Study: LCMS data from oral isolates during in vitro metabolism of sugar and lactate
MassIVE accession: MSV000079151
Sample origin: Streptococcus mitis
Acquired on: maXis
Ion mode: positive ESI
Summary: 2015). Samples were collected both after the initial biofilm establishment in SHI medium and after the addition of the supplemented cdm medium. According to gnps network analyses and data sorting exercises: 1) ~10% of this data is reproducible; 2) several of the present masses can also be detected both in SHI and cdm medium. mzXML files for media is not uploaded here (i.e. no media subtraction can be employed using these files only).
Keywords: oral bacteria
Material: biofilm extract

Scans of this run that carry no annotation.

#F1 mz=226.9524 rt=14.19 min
* 97.104[99%]
* 128.139[74%]
* 142.157[70%]
* 158.965[36%]
* 167.140[100%]
* 170.082[65%]
* 184.209[65%]
* 208.171[71%]
* 225.135[59%]

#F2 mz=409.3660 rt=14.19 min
* 135.003[18%]
* 145.045[10%]
* 167.996[12%]
* 170.989[11%]
* 203.179[9%]
* 340.950[12%]
* 393.371[11%]
* 407.225[27%]
* 407.350[11%]
* 409.365[100%]

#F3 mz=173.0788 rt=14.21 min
* 131.070[4%]
* 134.098[5%]
* 135.107[4%]
* 146.080[5%]
* 148.971[6%]
* 160.100[6%]
* 171.078[4%]
* 173.078[100%]

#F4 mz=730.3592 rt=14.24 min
* 47.955[34%]
* 150.126[74%]
* 326.068[29%]
* 338.154[20%]
* 370.130[100%]
* 371.137[41%]
* 372.124[34%]
* 727.473[40%]
* 728.470[32%]
* 730.355[96%]

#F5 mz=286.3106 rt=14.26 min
* 151.111[36%]
* 173.075[45%]
* 216.922[100%]
* 218.922[44%]
* 239.148[38%]
* 242.192[38%]
* 271.128[35%]
* 284.136[44%]

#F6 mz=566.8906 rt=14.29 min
* 158.964[35%]
* 164.926[21%]
* 226.951[100%]
* 284.288[30%]
* 285.280[19%]
* 286.123[21%]
* 362.924[81%]
* 364.939[20%]
* 430.914[29%]
* 564.609[19%]

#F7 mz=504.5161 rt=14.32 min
* 143.115[7%]
* 199.181[100%]
* 200.184[27%]
* 201.195[6%]
* 221.162[8%]
* 463.359[8%]
* 501.509[6%]
* 502.342[8%]
* 502.433[10%]
* 504.514[32%]

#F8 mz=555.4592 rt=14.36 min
* 118.037[11%]
* 161.107[10%]
* 218.920[9%]
* 226.949[31%]
* 298.343[10%]
* 494.446[12%]
* 512.398[9%]
* 552.560[13%]
* 553.395[14%]
* 555.454[100%]

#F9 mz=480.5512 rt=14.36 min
* 199.179[13%]
* 217.194[17%]
* 230.243[8%]
* 242.296[7%]
* 290.099[8%]
* 311.040[8%]
* 311.310[8%]
* 439.144[8%]
* 478.338[11%]
* 480.551[100%]

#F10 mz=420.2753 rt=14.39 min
* 125.026[15%]
* 167.995[100%]
* 168.998[16%]
* 169.992[18%]
* 170.968[13%]
* 216.920[12%]
* 226.950[21%]
* 350.188[18%]
* 371.976[13%]
* 407.328[13%]

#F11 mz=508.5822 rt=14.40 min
* 136.002[4%]
* 254.286[4%]
* 412.263[4%]
* 505.433[8%]
* 505.517[4%]
* 506.328[4%]
* 506.435[11%]
* 506.476[7%]
* 506.520[4%]
* 508.581[100%]

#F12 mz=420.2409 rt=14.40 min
* 136.017[6%]
* 158.967[10%]
* 167.993[57%]
* 168.995[14%]
* 217.103[6%]
* 217.156[7%]
* 226.945[8%]
* 239.170[6%]
* 418.335[6%]
* 420.238[100%]

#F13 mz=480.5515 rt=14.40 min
* 153.978[8%]
* 199.185[9%]
* 231.116[7%]
* 256.264[9%]
* 260.014[8%]
* 271.332[8%]
* 322.248[8%]
* 477.405[9%]
* 478.346[12%]
* 480.545[100%]

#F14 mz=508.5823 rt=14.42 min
* 200.189[3%]
* 216.921[4%]
* 254.248[3%]
* 300.288[5%]
* 304.993[3%]
* 328.314[4%]
* 469.343[8%]
* 505.435[6%]
* 506.464[10%]
* 508.581[100%]

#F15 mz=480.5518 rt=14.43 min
* 136.115[7%]
* 149.141[7%]
* 169.991[7%]
* 256.297[7%]
* 357.300[8%]
* 420.368[7%]
* 423.401[8%]
* 441.128[10%]
* 478.432[11%]
* 480.550[100%]

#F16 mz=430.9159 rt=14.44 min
* 150.128[6%]
* 158.962[37%]
* 167.992[12%]
* 182.895[6%]
* 226.951[100%]
* 227.956[6%]
* 331.143[6%]
* 365.224[7%]
* 416.232[8%]
* 428.305[6%]

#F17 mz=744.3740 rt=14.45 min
* 150.127[24%]
* 172.114[19%]
* 210.093[20%]
* 212.112[23%]
* 217.100[20%]
* 226.951[20%]
* 270.974[26%]
* 384.144[100%]
* 385.146[22%]
* 744.371[86%]

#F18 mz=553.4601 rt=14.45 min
* 201.124[7%]
* 226.951[15%]
* 264.266[15%]
* 298.352[10%]
* 550.624[33%]
* 551.351[9%]
* 551.416[16%]
* 551.531[13%]
* 551.629[26%]
* 553.458[100%]

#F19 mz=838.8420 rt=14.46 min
* 129.986[19%]
* 134.998[15%]
* 150.129[23%]
* 151.132[34%]
* 226.950[100%]
* 362.934[17%]
* 430.913[32%]
* 566.887[19%]
* 634.872[26%]
* 702.854[33%]

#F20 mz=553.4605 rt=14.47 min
* 116.054[16%]
* 217.164[8%]
* 265.281[8%]
* 282.316[10%]
* 296.325[9%]
* 511.406[12%]
* 550.626[76%]
* 551.532[14%]
* 551.632[33%]
* 553.456[100%]

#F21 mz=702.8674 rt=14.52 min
* 150.131[43%]
* 158.965[23%]
* 164.140[14%]
* 184.075[46%]
* 226.952[100%]
* 301.208[16%]
* 362.921[15%]
* 430.918[59%]
* 498.902[18%]
* 563.536[38%]

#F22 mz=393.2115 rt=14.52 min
* 105.069[13%]
* 150.132[13%]
* 158.960[8%]
* 159.968[9%]
* 246.234[8%]
* 327.177[9%]
* 329.250[9%]
* 347.316[12%]
* 375.163[12%]
* 393.208[100%]
